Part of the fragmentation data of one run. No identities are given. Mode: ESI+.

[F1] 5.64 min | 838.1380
<pre>
  245.1130 <999>
  583.3235 <230>
  453.2469 <164>
  340.1618 <163>
  827.4319 <145>
  584.3270 <141>
  246.1154 <140>
  342.1798 <123>
  653.3531 <119>
  638.3375 <93>
  828.4247 <84>
  455.2617 <82>
  226.1242 <81>
  427.2709 <79>
  555.3151 <77>
  472.2881 <75>
  822.4195 <70>
  636.3358 <70>
  654.3583 <69>
  296.1944 <68>
  425.2520 <65>
  169.1332 <63>
  197.1309 <58>
  821.4343 <54>
  486.2651 <52>
  195.1107 <52>
  635.3555 <52>
  537.3037 <51>
  454.2657 <47>
  621.3368 <45>
  181.0967 <44>
  456.2711 <44>
  391.2288 <42>
  343.1856 <41>
  467.2601 <40>
  185.0932 <40>
</pre>

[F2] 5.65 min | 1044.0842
<pre>
  245.1129 <999>
  583.3232 <303>
  827.4371 <241>
  584.3277 <149>
  355.1707 <117>
  246.1162 <109>
  827.3625 <98>
  1032.5969 <93>
  828.4292 <88>
  1033.5883 <70>
  829.4445 <64>
  308.1948 <62>
  638.3438 <58>
  342.1664 <56>
  228.1291 <54>
  827.5297 <53>
  682.3949 <52>
  209.0873 <50>
  455.2650 <47>
  374.1662 <46>
  245.1570 <45>
  373.1760 <45>
  865.4686 <44>
  926.5116 <43>
  409.2509 <43>
  638.3823 <42>
  343.1780 <42>
  356.1518 <40>
  486.2658 <40>
  810.4479 <37>
  472.3001 <37>
  456.2680 <36>
  555.3318 <35>
  326.1733 <33>
  455.2161 <33>
  169.1352 <32>
</pre>

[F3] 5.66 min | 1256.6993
<pre>
  827.4283 <999>
  245.1138 <914>
  583.3212 <463>
  653.3586 <392>
  828.4340 <354>
  829.4390 <151>
  654.3760 <147>
  926.5002 <144>
  540.2594 <141>
  453.2486 <140>
  636.3497 <138>
  584.3190 <131>
  246.1179 <127>
  455.2629 <126>
  682.3993 <118>
  1032.6097 <102>
  1033.5863 <82>
  635.3436 <81>
  635.3931 <74>
  356.1414 <74>
  555.3268 <72>
  1033.6239 <72>
  373.1628 <71>
  637.3562 <67>
  927.4841 <65>
  472.2873 <63>
  1189.6577 <58>
  625.3652 <57>
  1221.6527 <55>
  638.3533 <54>
  312.1546 <53>
  454.2596 <52>
  340.1512 <51>
  355.1512 <49>
  933.5284 <48>
  296.1974 <48>
</pre>

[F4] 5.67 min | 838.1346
<pre>
  245.1135 <999>
  583.3278 <280>
  653.3633 <179>
  340.1611 <172>
  827.4226 <157>
  342.1797 <133>
  584.3237 <124>
  246.1174 <120>
  453.2418 <106>
  296.1962 <101>
  226.1179 <98>
  455.2671 <96>
  638.3539 <76>
  828.4260 <69>
  654.3679 <69>
  472.2981 <67>
  545.7925 <64>
  486.2654 <63>
  197.1255 <60>
  821.4156 <58>
  620.3383 <54>
  555.3368 <48>
  635.3429 <47>
  454.2418 <46>
  427.2680 <45>
  355.1628 <44>
  391.2344 <43>
  343.1901 <42>
  101.0734 <40>
  523.2588 <39>
  822.4238 <39>
  409.2511 <39>
  456.2721 <37>
  341.1643 <34>
  425.2476 <34>
  540.2874 <33>
</pre>

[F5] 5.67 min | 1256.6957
<pre>
  827.4282 <999>
  583.3223 <691>
  245.1123 <684>
  828.4338 <480>
  653.3654 <373>
  246.1150 <165>
  455.2676 <163>
  340.1673 <151>
  654.3605 <147>
  584.3295 <138>
  635.3536 <133>
  926.4898 <132>
  355.1599 <131>
  373.1793 <125>
  638.3529 <113>
  409.2466 <111>
  1032.6226 <109>
  585.3327 <103>
  927.5089 <102>
  453.2477 <101>
  682.4061 <97>
  829.4336 <90>
  472.2990 <87>
  636.3436 <87>
  1033.6116 <85>
  342.1811 <82>
  456.2695 <74>
  454.2387 <69>
  226.1194 <67>
  486.2782 <65>
  830.4503 <62>
  934.5474 <61>
  540.2653 <60>
  1221.6597 <60>
  486.2484 <58>
  522.2624 <57>
</pre>

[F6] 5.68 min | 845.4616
<pre>
  245.1125 <999>
  843.3979 <375>
  583.3217 <368>
  653.3647 <250>
  455.2650 <229>
  340.1656 <166>
  453.2392 <160>
  226.1174 <131>
  342.1723 <112>
  230.1186 <112>
  246.1204 <111>
  635.3503 <111>
  456.2721 <107>
  584.3236 <105>
  427.2718 <92>
  636.3278 <90>
  540.2916 <84>
  828.4405 <76>
  410.2476 <75>
  341.1654 <74>
  324.1718 <73>
  101.0725 <71>
  550.3045 <70>
  115.0890 <70>
  546.2910 <69>
  827.4315 <69>
  425.2045 <67>
  639.3507 <67>
  312.1635 <65>
  473.3026 <65>
  389.2210 <64>
  454.2550 <63>
  682.3870 <62>
  638.3114 <62>
  167.0803 <61>
  298.1683 <58>
</pre>

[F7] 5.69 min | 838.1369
<pre>
  245.1137 <999>
  583.3289 <327>
  453.2465 <198>
  653.3637 <163>
  342.1799 <155>
  584.3300 <152>
  455.2655 <148>
  827.4376 <142>
  340.1605 <124>
  226.1178 <97>
  638.3559 <92>
  197.1299 <89>
  246.1185 <80>
  821.4209 <80>
  472.2962 <77>
  635.3572 <69>
  308.1963 <65>
  173.1286 <62>
  555.3317 <60>
  296.1973 <57>
  217.1328 <54>
  654.3763 <54>
  639.3501 <53>
  427.2714 <52>
  636.3658 <51>
  454.2488 <51>
  834.4915 <50>
  456.2742 <47>
  682.3961 <46>
  120.0794 <45>
  540.2748 <44>
  620.3284 <43>
  537.3075 <43>
  227.1217 <41>
  806.4836 <39>
  355.1606 <38>
</pre>

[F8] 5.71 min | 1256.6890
<pre>
  827.4279 <999>
  245.1126 <788>
  583.3209 <664>
  828.4375 <508>
  653.3546 <455>
  584.3250 <237>
  654.3613 <151>
  555.3245 <149>
  635.3525 <149>
  1032.5889 <139>
  453.2673 <123>
  455.2721 <117>
  246.1200 <111>
  486.2788 <111>
  540.2748 <110>
  522.2562 <107>
  926.4771 <99>
  342.1679 <97>
  933.5573 <96>
  926.5353 <92>
  625.3665 <87>
  636.3208 <84>
  1033.5797 <82>
  927.5212 <81>
  827.5237 <77>
  1115.8929 <77>
  373.1761 <74>
  682.3760 <74>
  486.2506 <73>
  1032.7700 <71>
  538.2797 <70>
  638.3654 <67>
  829.4547 <66>
  1197.5525 <64>
  828.3273 <62>
  960.5533 <62>
</pre>

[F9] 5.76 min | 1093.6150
<pre>
  344.1747 <999>
  583.3126 <328>
  926.4886 <312>
  926.4473 <286>
  227.1021 <278>
  927.5128 <224>
  926.5759 <167>
  345.1751 <162>
  927.3847 <142>
  584.3155 <124>
  928.4861 <120>
  227.1366 <119>
  455.2433 <119>
  927.5905 <117>
  228.1299 <100>
  342.1841 <87>
  810.4581 <83>
  346.2050 <82>
  229.1253 <82>
  409.2560 <74>
  1025.5710 <70>
  308.1949 <64>
  1033.6661 <64>
  169.1428 <62>
  926.3380 <62>
  865.4856 <61>
  455.3032 <60>
  247.1387 <59>
  1032.6685 <59>
  585.3661 <57>
  355.1694 <57>
  848.4302 <56>
  555.4066 <55>
  326.1788 <54>
  933.6445 <54>
  228.1578 <53>
</pre>

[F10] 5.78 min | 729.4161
<pre>
  200.1427 <999>
  344.1843 <542>
  583.3442 <463>
  227.0998 <413>
  342.1790 <233>
  455.2788 <225>
  199.1097 <214>
  229.1307 <214>
  155.1203 <210>
  245.1189 <209>
  195.1192 <197>
  120.0840 <189>
  638.3365 <189>
  584.3199 <185>
  345.1748 <182>
  201.1489 <164>
  427.2786 <154>
  486.2605 <152>
  228.1315 <148>
  228.1050 <142>
  638.4041 <135>
  583.2441 <135>
  230.1192 <132>
  639.3529 <129>
  620.3333 <128>
  472.2776 <126>
  409.2584 <118>
  248.1303 <111>
  583.4143 <110>
  391.2415 <110>
  472.2407 <109>
  456.2718 <105>
  183.1389 <104>
  183.1249 <102>
  167.1167 <98>
  211.1380 <98>
</pre>

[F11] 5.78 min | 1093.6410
<pre>
  344.1817 <999>
  926.5100 <384>
  583.3184 <302>
  345.1786 <230>
  227.1006 <213>
  927.4874 <211>
  472.2350 <118>
  342.1867 <91>
  199.1073 <88>
  455.2727 <86>
  928.5308 <81>
  472.2815 <78>
  1032.6176 <72>
  928.5021 <70>
  865.4974 <67>
  584.3032 <66>
  585.3168 <66>
  1032.5723 <66>
  1033.5890 <60>
  229.1236 <60>
  638.3720 <58>
  1025.5768 <58>
  454.2193 <54>
  427.2724 <53>
  346.1805 <50>
  1025.5385 <46>
  1026.6036 <43>
  865.4608 <42>
  1034.6172 <41>
  245.1174 <41>
  308.1805 <40>
  933.5425 <38>
  456.2585 <37>
  242.1412 <37>
  437.1980 <36>
  409.2301 <34>
</pre>

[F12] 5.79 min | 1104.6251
<pre>
  344.1780 <999>
  227.1014 <479>
  926.4757 <423>
  345.1708 <332>
  991.0383 <302>
  990.5381 <293>
  927.4776 <253>
  472.2572 <233>
  991.0972 <227>
  583.3235 <215>
  200.1376 <213>
  308.1986 <208>
  990.9537 <202>
  583.3016 <197>
  991.5513 <181>
  948.5135 <165>
  865.4633 <158>
  409.2514 <152>
  928.5529 <145>
  584.3354 <136>
  326.1866 <134>
  992.0204 <124>
  1032.6318 <120>
  928.4985 <120>
  928.4496 <117>
  1033.6526 <113>
  247.1241 <110>
  397.2600 <110>
  585.3276 <106>
  455.2675 <105>
  199.1061 <102>
  1032.5737 <101>
  929.4763 <96>
  933.5900 <93>
  229.1322 <92>
  242.1364 <90>
</pre>

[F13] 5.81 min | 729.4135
<pre>
  344.1801 <999>
  200.1377 <721>
  227.1020 <494>
  583.3176 <445>
  342.1786 <360>
  455.2613 <357>
  199.1028 <306>
  120.0793 <254>
  467.2774 <198>
  245.1255 <193>
  584.3248 <186>
  183.1080 <180>
  247.1279 <169>
  195.1155 <166>
  472.2904 <165>
  229.1132 <155>
  638.3685 <154>
  409.2486 <152>
  308.1899 <126>
  345.2014 <113>
  296.1892 <111>
  228.1393 <110>
  217.1285 <107>
  155.1141 <107>
  555.3274 <106>
  639.3428 <101>
  456.2614 <100>
  169.1334 <99>
  391.2172 <98>
  298.1771 <94>
  326.1614 <93>
  314.1891 <91>
  201.1411 <91>
  345.1776 <86>
  126.0555 <83>
  197.1265 <81>
</pre>

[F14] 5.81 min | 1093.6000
<pre>
  344.1801 <999>
  926.4956 <400>
  227.0995 <205>
  927.4992 <202>
  583.3168 <196>
  345.1833 <155>
  926.5950 <127>
  928.5034 <98>
  638.3616 <82>
  1032.6189 <81>
  472.2383 <71>
  247.1285 <66>
  865.4902 <63>
  454.2339 <62>
  342.1837 <62>
  229.1126 <60>
  455.2650 <59>
  584.3401 <54>
  308.1994 <50>
  1025.5717 <44>
  199.1067 <42>
  456.2668 <41>
  866.4637 <39>
  1033.6547 <37>
  409.2361 <37>
  455.2162 <36>
  537.3016 <35>
  326.1650 <33>
  555.3222 <32>
  228.1290 <30>
  1026.5771 <28>
  639.3336 <27>
  230.1245 <27>
  1033.5636 <27>
  764.4304 <27>
  473.2220 <26>
</pre>

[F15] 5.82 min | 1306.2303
<pre>
  344.1799 <999>
  926.4946 <764>
  927.5017 <445>
  653.3557 <422>
  583.3229 <410>
  654.3611 <184>
  584.3307 <152>
  472.2369 <151>
  928.4858 <144>
  345.1837 <142>
  1032.5924 <108>
  635.3511 <105>
  227.1073 <102>
  454.2314 <95>
  453.2472 <93>
  636.3336 <86>
  1032.6404 <82>
  226.1181 <80>
  340.1622 <77>
  455.2643 <76>
  1026.5756 <75>
  1290.7120 <75>
  229.1321 <70>
  1025.5613 <70>
  1033.6002 <69>
  199.1079 <67>
  427.2866 <67>
  1034.6233 <63>
  342.1913 <55>
  555.3336 <54>
  585.3281 <53>
  638.3424 <48>
  625.3619 <45>
  927.6293 <44>
  961.5514 <42>
  682.3830 <41>
</pre>

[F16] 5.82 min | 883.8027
<pre>
  340.1612 <999>
  344.1782 <851>
  817.0936 <775>
  226.1163 <634>
  173.1299 <483>
  816.7761 <414>
  227.1025 <390>
  653.3644 <366>
  453.2413 <364>
  817.7602 <354>
  583.3234 <258>
  817.4238 <241>
  425.2448 <205>
  454.2290 <197>
  201.1242 <197>
  341.1705 <181>
  296.1998 <173>
  199.1034 <162>
  345.1923 <159>
  584.3187 <158>
  625.3663 <145>
  638.3744 <145>
  227.0784 <138>
  243.1086 <137>
  654.3552 <126>
  522.3123 <125>
  636.3387 <120>
  811.1010 <120>
  672.3805 <119>
  635.3657 <118>
  197.1329 <116>
  818.4619 <116>
  834.4542 <115>
  198.1180 <114>
  308.1955 <111>
  342.1808 <109>
</pre>

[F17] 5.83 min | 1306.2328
<pre>
  344.1809 <999>
  926.4993 <979>
  927.5058 <388>
  653.3605 <376>
  583.3264 <364>
  345.1810 <201>
  227.1044 <199>
  928.5098 <182>
  584.3326 <164>
  455.2614 <163>
  472.2383 <149>
  654.3641 <120>
  453.2476 <115>
  1032.6033 <115>
  454.2382 <112>
  340.1588 <103>
  636.3507 <100>
  226.1174 <96>
  229.1213 <92>
  585.3298 <90>
  1025.5706 <89>
  342.1777 <79>
  1033.5951 <79>
  635.3650 <76>
  1290.7098 <66>
  199.1140 <64>
  933.5334 <58>
  682.3854 <57>
  750.4141 <57>
  522.2760 <49>
  926.6197 <49>
  540.2731 <48>
  245.1205 <47>
  1061.6067 <45>
  357.1841 <45>
  1026.5680 <44>
</pre>

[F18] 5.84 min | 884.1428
<pre>
  344.1838 <999>
  340.1591 <799>
  226.1193 <605>
  173.1262 <361>
  453.2483 <350>
  817.4473 <285>
  816.7728 <270>
  817.7737 <265>
  227.1073 <225>
  425.2441 <214>
  345.1843 <211>
  583.3285 <211>
  817.0986 <208>
  653.3564 <175>
  454.2546 <169>
  199.1130 <150>
  638.3396 <148>
  229.1252 <143>
  229.1504 <141>
  126.0527 <129>
  346.1806 <128>
  635.3710 <127>
  169.1333 <112>
  298.1752 <105>
  245.1156 <102>
  244.1237 <101>
  230.1131 <100>
  474.7355 <99>
  636.3333 <99>
  523.2606 <98>
  174.1259 <96>
  211.1481 <95>
  818.0944 <93>
  197.1228 <92>
  834.5109 <92>
  342.1850 <89>
</pre>

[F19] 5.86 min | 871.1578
<pre>
  344.1823 <999>
  583.3230 <628>
  227.1033 <368>
  345.1911 <341>
  199.1060 <296>
  453.2487 <289>
  340.1614 <285>
  653.3668 <279>
  226.1150 <239>
  455.2669 <209>
  584.3308 <188>
  638.3582 <184>
  296.1957 <174>
  342.1850 <145>
  425.2408 <133>
  245.1253 <131>
  247.1316 <123>
  228.1078 <114>
  229.1183 <107>
  654.3642 <106>
  537.3180 <105>
  635.3457 <101>
  540.2793 <100>
  472.2802 <100>
  472.2413 <96>
  523.2579 <95>
  217.1366 <95>
  197.1287 <95>
  834.4722 <95>
  636.3309 <90>
  585.3328 <82>
  486.2780 <81>
  522.2723 <81>
  555.3229 <81>
  409.2481 <80>
  326.1736 <80>
</pre>

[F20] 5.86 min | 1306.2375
<pre>
  926.5026 <999>
  344.1810 <764>
  927.4918 <495>
  583.3207 <482>
  653.3654 <481>
  654.3760 <216>
  227.0977 <208>
  345.1870 <206>
  584.3354 <200>
  455.2663 <196>
  928.5020 <196>
  453.2483 <165>
  472.2367 <161>
  454.2338 <150>
  635.3578 <138>
  1032.6063 <131>
  226.1166 <125>
  1025.5381 <120>
  1033.6178 <93>
  638.3467 <92>
  473.2628 <92>
  1025.5850 <90>
  709.6655 <89>
  540.2627 <82>
  625.3776 <81>
  960.5621 <81>
  229.1225 <80>
  1061.5743 <78>
  555.3200 <72>
  1306.2354 <69>
  326.1788 <66>
  245.1199 <58>
  639.3690 <58>
  585.2955 <56>
  585.3456 <56>
  653.3096 <55>
</pre>

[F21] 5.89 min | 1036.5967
<pre>
  344.1817 <999>
  926.5029 <237>
  345.1875 <225>
  227.0991 <173>
  584.3248 <160>
  927.4965 <159>
  751.4390 <121>
  583.3166 <106>
  724.3720 <100>
  928.5212 <100>
  247.1275 <90>
  709.6434 <90>
  249.1121 <77>
  972.8765 <72>
  976.8822 <70>
  801.4813 <70>
  813.8584 <70>
  116.0688 <68>
  358.2041 <68>
  472.2195 <68>
  693.2966 <67>
  248.1267 <66>
  657.2490 <66>
  472.2776 <64>
  342.1972 <63>
  626.3714 <63>
  1011.7827 <63>
  360.2050 <63>
  611.5624 <63>
  905.2986 <62>
  786.4317 <61>
  687.7510 <60>
  98.0597 <59>
  718.1882 <59>
  409.2373 <58>
  1027.9031 <58>
</pre>

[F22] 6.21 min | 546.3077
<pre>
  119.0864 <999>
  135.0784 <454>
  415.2008 <87>
  281.1397 <74>
  132.0952 <73>
  91.0569 <72>
  305.1361 <70>
  101.0630 <67>
  333.1521 <66>
  133.0666 <66>
  86.0915 <59>
  105.0668 <58>
  87.1024 <57>
  107.0816 <56>
  269.2291 <55>
  118.1265 <53>
  287.1529 <50>
  191.1030 <50>
  95.0833 <48>
  131.0388 <48>
  135.0457 <48>
  189.1149 <48>
  492.4515 <47>
  181.0658 <46>
  193.0035 <46>
  149.1284 <45>
  134.1203 <42>
  243.1713 <42>
  323.2751 <42>
  303.2032 <41>
  129.0577 <41>
</pre>

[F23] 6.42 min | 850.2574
<pre>
  355.0688 <999>
  299.0612 <381>
  371.1025 <290>
  356.0699 <271>
  359.0321 <271>
  285.0097 <205>
  223.0644 <200>
  429.0857 <190>
  281.0529 <152>
  297.0861 <110>
  445.1254 <107>
  357.0643 <103>
  372.1010 <102>
  430.0882 <90>
  267.0009 <85>
  503.1125 <73>
  300.0633 <73>
  415.0360 <73>
  360.0340 <68>
  342.0185 <67>
  239.0988 <66>
  373.0941 <65>
  341.0359 <65>
  446.1302 <56>
  225.0510 <50>
  447.1208 <48>
  361.0225 <45>
  283.0392 <43>
  374.0879 <41>
  551.4999 <39>
  167.0547 <39>
  224.0506 <35>
  343.0030 <34>
  431.0878 <33>
  429.0503 <31>
  298.0819 <31>
</pre>

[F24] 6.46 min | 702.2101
<pre>
  355.0703 <999>
  299.0614 <414>
  356.0685 <349>
  359.0283 <333>
  223.0639 <324>
  285.0098 <253>
  371.0994 <232>
  225.0407 <218>
  429.0860 <216>
  341.0205 <161>
  357.0681 <136>
  281.0523 <120>
  297.0851 <117>
  266.9970 <114>
  361.0280 <100>
  224.0640 <93>
  300.0620 <89>
  133.0846 <80>
  430.0943 <66>
  373.0844 <63>
  342.0183 <61>
  226.0407 <59>
  445.1248 <55>
  360.0250 <55>
  503.2988 <55>
  167.0540 <52>
  372.1022 <50>
  431.0929 <49>
  301.0590 <46>
  447.1121 <45>
  149.0438 <43>
  286.0179 <42>
  147.0681 <41>
  207.0278 <38>
  504.1071 <37>
  298.0767 <35>
</pre>

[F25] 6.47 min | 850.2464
<pre>
  355.0686 <999>
  356.0700 <354>
  429.0860 <257>
  299.0594 <234>
  359.0262 <232>
  223.0630 <227>
  371.1031 <217>
  281.0512 <159>
  372.1042 <149>
  357.0668 <130>
  430.0937 <122>
  445.1202 <107>
  360.0213 <102>
  266.9976 <84>
  341.0132 <83>
  298.0787 <75>
  342.0219 <74>
  285.0064 <74>
  431.0929 <64>
  373.0756 <59>
  225.0383 <57>
  297.0881 <57>
  287.0030 <55>
  343.0076 <53>
  361.0303 <48>
  207.0309 <44>
  167.0536 <44>
  224.0702 <41>
  282.0462 <41>
  416.0409 <41>
  446.1183 <39>
  149.0439 <35>
  225.0694 <35>
  283.0463 <34>
  286.0100 <34>
  358.0603 <33>
</pre>

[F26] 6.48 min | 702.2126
<pre>
  355.0710 <999>
  299.0624 <392>
  223.0641 <387>
  359.0312 <370>
  285.0090 <280>
  356.0707 <276>
  371.0997 <233>
  341.0177 <196>
  429.0885 <189>
  225.0422 <185>
  167.0549 <155>
  357.0688 <146>
  360.0298 <139>
  300.0634 <136>
  281.0524 <130>
  266.9993 <103>
  361.0260 <91>
  372.1042 <90>
  297.0820 <82>
  430.0857 <79>
  445.1168 <70>
  224.0631 <61>
  133.0865 <59>
  431.0875 <58>
  373.0956 <55>
  286.0137 <48>
  207.0291 <41>
  149.0466 <37>
  343.0213 <36>
  301.0581 <36>
  358.0667 <33>
  267.9980 <33>
  226.0454 <32>
  282.0520 <31>
  342.0275 <30>
  227.0212 <29>
</pre>

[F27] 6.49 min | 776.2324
<pre>
  355.0680 <999>
  299.0634 <417>
  356.0692 <367>
  371.1022 <354>
  223.0629 <342>
  359.0262 <279>
  285.0104 <255>
  429.0864 <243>
  281.0507 <189>
  357.0663 <176>
  341.0165 <170>
  297.0821 <163>
  445.1166 <133>
  225.0408 <133>
  360.0294 <114>
  372.1006 <114>
  430.0870 <106>
  300.0611 <101>
  167.0556 <91>
  373.1061 <77>
  266.9966 <77>
  226.0387 <75>
  431.0842 <70>
  361.0263 <68>
  224.0636 <62>
  503.1041 <58>
  286.0092 <56>
  415.0366 <52>
  301.0608 <44>
  149.0422 <44>
  342.0128 <42>
  207.0334 <40>
  417.0310 <34>
  303.0213 <33>
  446.1256 <33>
  358.0715 <32>
</pre>

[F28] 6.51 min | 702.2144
<pre>
  355.0687 <999>
  223.0626 <593>
  299.0607 <578>
  359.0286 <453>
  356.0712 <341>
  429.0890 <310>
  285.0070 <296>
  225.0428 <251>
  341.0175 <229>
  371.1025 <227>
  281.0509 <223>
  300.0607 <184>
  360.0276 <163>
  266.9994 <150>
  357.0658 <133>
  224.0645 <102>
  430.0912 <96>
  372.1009 <90>
  207.0317 <84>
  167.0535 <82>
  301.0582 <79>
  342.0193 <75>
  445.1157 <73>
  431.0860 <72>
  226.0426 <71>
  297.0816 <70>
  361.0334 <66>
  373.0872 <61>
  343.0280 <51>
  283.0476 <47>
  303.0148 <44>
  286.0080 <43>
  149.0442 <42>
  447.1109 <39>
  446.1267 <37>
  287.0071 <36>
</pre>

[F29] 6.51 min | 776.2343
<pre>
  355.0703 <999>
  299.0591 <512>
  359.0278 <312>
  223.0642 <304>
  356.0698 <290>
  429.0880 <278>
  371.1017 <276>
  357.0646 <194>
  285.0085 <190>
  281.0517 <167>
  341.0161 <140>
  430.0899 <124>
  300.0594 <104>
  372.1010 <101>
  360.0287 <100>
  445.1220 <98>
  266.9994 <93>
  297.0820 <89>
  361.0279 <88>
  373.0917 <75>
  342.0187 <70>
  167.0548 <69>
  225.0387 <62>
  415.0388 <59>
  301.0615 <53>
  286.0121 <51>
  226.0446 <43>
  224.0657 <40>
  282.0495 <39>
  344.9703 <38>
  343.0166 <33>
  416.0346 <30>
  375.0784 <28>
  503.0989 <28>
  446.1136 <27>
  207.0264 <25>
</pre>

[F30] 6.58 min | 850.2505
<pre>
  355.0695 <999>
  371.0995 <404>
  299.0563 <324>
  359.0298 <285>
  285.0110 <273>
  357.0694 <225>
  223.0658 <221>
  445.1194 <201>
  356.0679 <197>
  430.0937 <183>
  429.0875 <149>
  361.0208 <147>
  341.0202 <144>
  281.0534 <141>
  225.0410 <138>
  300.0625 <120>
  446.1235 <118>
  372.0961 <102>
  267.0005 <76>
  358.0662 <72>
  167.0380 <70>
  221.0847 <66>
  417.0090 <62>
  298.0815 <62>
  343.0267 <60>
  373.1034 <58>
  297.0928 <57>
  373.0762 <56>
  415.0400 <47>
  168.0573 <46>
  356.1521 <46>
  299.2322 <46>
  374.0751 <44>
  207.0320 <44>
  505.0954 <44>
  209.0830 <43>
</pre>

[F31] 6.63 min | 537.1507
<pre>
  282.2799 <999>
  299.0609 <181>
  283.2849 <169>
  355.0691 <166>
  285.0128 <145>
  299.3113 <120>
  225.0456 <118>
  223.0626 <96>
  281.2948 <96>
  266.9977 <80>
  281.0508 <77>
  356.0687 <74>
  357.0729 <58>
  267.9991 <52>
  280.2662 <40>
  224.0665 <37>
  371.1107 <33>
  286.0005 <33>
  300.0624 <32>
  317.0888 <25>
  341.0165 <25>
  207.0372 <24>
  300.3103 <24>
  284.2875 <23>
  301.0681 <23>
  227.0415 <22>
  520.5327 <22>
  256.2631 <21>
  135.1055 <20>
</pre>

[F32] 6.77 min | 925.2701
<pre>
  355.0704 <999>
  371.1000 <533>
  429.0865 <431>
  356.0687 <365>
  359.0280 <292>
  299.0614 <290>
  223.0629 <258>
  357.0687 <189>
  281.0529 <188>
  445.1173 <175>
  225.0412 <149>
  285.0118 <133>
  297.0796 <132>
  372.0970 <125>
  341.0182 <111>
  431.0838 <103>
  373.0921 <101>
  430.0830 <92>
  361.0281 <88>
  446.1178 <87>
  360.0286 <66>
  503.1130 <60>
  342.0217 <59>
  167.0589 <56>
  358.0663 <53>
  300.0535 <52>
  447.1223 <52>
  301.0572 <51>
  415.0319 <45>
  266.9963 <44>
  239.0966 <43>
  224.0638 <36>
  287.0032 <35>
  282.0721 <35>
  149.0488 <31>
  283.0406 <30>
</pre>

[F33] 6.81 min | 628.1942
<pre>
  355.0702 <999>
  223.0635 <551>
  299.0612 <476>
  285.0084 <404>
  356.0701 <316>
  225.0435 <303>
  359.0282 <229>
  281.0502 <220>
  266.9988 <211>
  371.1001 <183>
  357.0676 <158>
  300.0609 <126>
  341.0175 <125>
  224.0642 <110>
  429.0898 <90>
  167.0538 <78>
  286.0099 <75>
  287.0070 <72>
  226.0436 <71>
  207.0315 <65>
  360.0289 <62>
  301.0608 <61>
  372.1019 <60>
  149.0448 <52>
  373.0828 <51>
  361.0278 <46>
  297.0836 <45>
  342.0162 <42>
  282.0503 <41>
  303.0204 <36>
  268.0006 <36>
  283.0467 <35>
  430.0933 <34>
  227.0365 <34>
  358.0679 <33>
  268.9810 <31>
</pre>

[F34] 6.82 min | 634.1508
<pre>
  634.1501 <999>
  357.0638 <755>
  358.0719 <360>
  356.0722 <306>
  225.0625 <250>
  223.0615 <218>
  300.0639 <199>
  227.0486 <190>
  224.0641 <188>
  299.0614 <178>
  226.0584 <170>
  287.0060 <145>
  281.0550 <142>
  355.0694 <134>
  301.0607 <129>
  288.0091 <128>
  374.1017 <128>
  359.0742 <123>
  286.0109 <112>
  207.0332 <101>
  373.1060 <99>
  228.0361 <98>
  289.0013 <98>
  149.0652 <96>
  167.0586 <95>
  344.0122 <90>
  303.0530 <84>
  359.0264 <83>
  362.0329 <83>
  360.0237 <78>
  225.0332 <77>
  302.0556 <76>
  97.1032 <75>
  285.0138 <74>
  478.1714 <72>
  266.9938 <72>
</pre>

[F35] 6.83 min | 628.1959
<pre>
  355.0692 <999>
  223.0647 <736>
  299.0628 <436>
  285.0100 <433>
  225.0447 <393>
  356.0722 <294>
  267.0001 <264>
  359.0276 <220>
  371.0998 <182>
  357.0686 <175>
  281.0534 <131>
  341.0172 <122>
  224.0673 <105>
  300.0605 <96>
  167.0576 <92>
  149.0466 <82>
  360.0234 <79>
  301.0605 <78>
  372.0999 <77>
  297.0810 <72>
  429.0881 <70>
  227.0379 <55>
  286.0096 <53>
  373.0860 <49>
  267.9980 <49>
  287.0076 <44>
  282.0530 <43>
  342.0193 <43>
  283.0392 <42>
  265.1890 <38>
  285.9880 <36>
  358.0802 <35>
  226.0443 <34>
  339.0419 <33>
  430.0893 <32>
  361.0381 <31>
</pre>

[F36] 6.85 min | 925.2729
<pre>
  355.0705 <999>
  371.1013 <451>
  299.0620 <374>
  356.0689 <282>
  359.0279 <268>
  429.0896 <218>
  357.0676 <212>
  223.0638 <147>
  341.0170 <137>
  372.0992 <136>
  297.0858 <126>
  281.0493 <116>
  373.0904 <107>
  445.1142 <106>
  430.0875 <101>
  285.0088 <99>
  266.9989 <71>
  446.1235 <70>
  447.1144 <67>
  415.0364 <63>
  225.0412 <59>
  239.0934 <57>
  360.0252 <54>
  431.0847 <52>
  167.0536 <44>
  149.0439 <40>
  358.0698 <33>
  303.0232 <33>
  342.0176 <32>
  286.0088 <31>
  432.0859 <30>
  221.0842 <28>
  241.0922 <27>
  283.0432 <27>
  298.0790 <26>
  503.0955 <26>
</pre>

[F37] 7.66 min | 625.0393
<pre>
  622.0284 <999>
  623.0305 <344>
  540.0060 <123>
  477.9882 <48>
  558.0169 <38>
  455.9845 <30>
  393.9723 <30>
  475.9941 <27>
  541.0109 <27>
  415.9737 <24>
</pre>

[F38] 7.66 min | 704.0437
<pre>
  644.0132 <999>
  645.0146 <154>
  643.9607 <112>
  160.0331 <68>
  176.0517 <57>
  368.8711 <56>
  433.8327 <54>
  421.0852 <51>
  438.0176 <49>
  512.6621 <49>
  572.9531 <46>
  595.0716 <46>
  450.9183 <45>
  538.9184 <45>
  602.0427 <45>
</pre>

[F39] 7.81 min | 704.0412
<pre>
  644.0091 <999>
  645.0189 <191>
  602.0611 <52>
  646.0058 <43>
  492.2777 <42>
  368.9445 <42>
  494.0631 <36>
  298.9869 <35>
  484.9341 <32>
  645.0857 <32>
  539.9332 <31>
  622.0077 <30>
  525.2606 <29>
</pre>

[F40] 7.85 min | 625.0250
<pre>
  622.0292 <999>
  623.0331 <313>
  540.0073 <113>
  477.9910 <52>
  558.0198 <42>
  393.9725 <30>
  541.0099 <30>
  475.9944 <29>
  413.9777 <24>
</pre>

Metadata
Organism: Staphylococcus aureus
MS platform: impact
Study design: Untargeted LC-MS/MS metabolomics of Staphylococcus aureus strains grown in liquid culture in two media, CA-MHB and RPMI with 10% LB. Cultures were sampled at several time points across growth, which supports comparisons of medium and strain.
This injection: strain: D712; method: positive polarity, MS2; medium: RPMI + 10% LB; time: 2.25 h
Title: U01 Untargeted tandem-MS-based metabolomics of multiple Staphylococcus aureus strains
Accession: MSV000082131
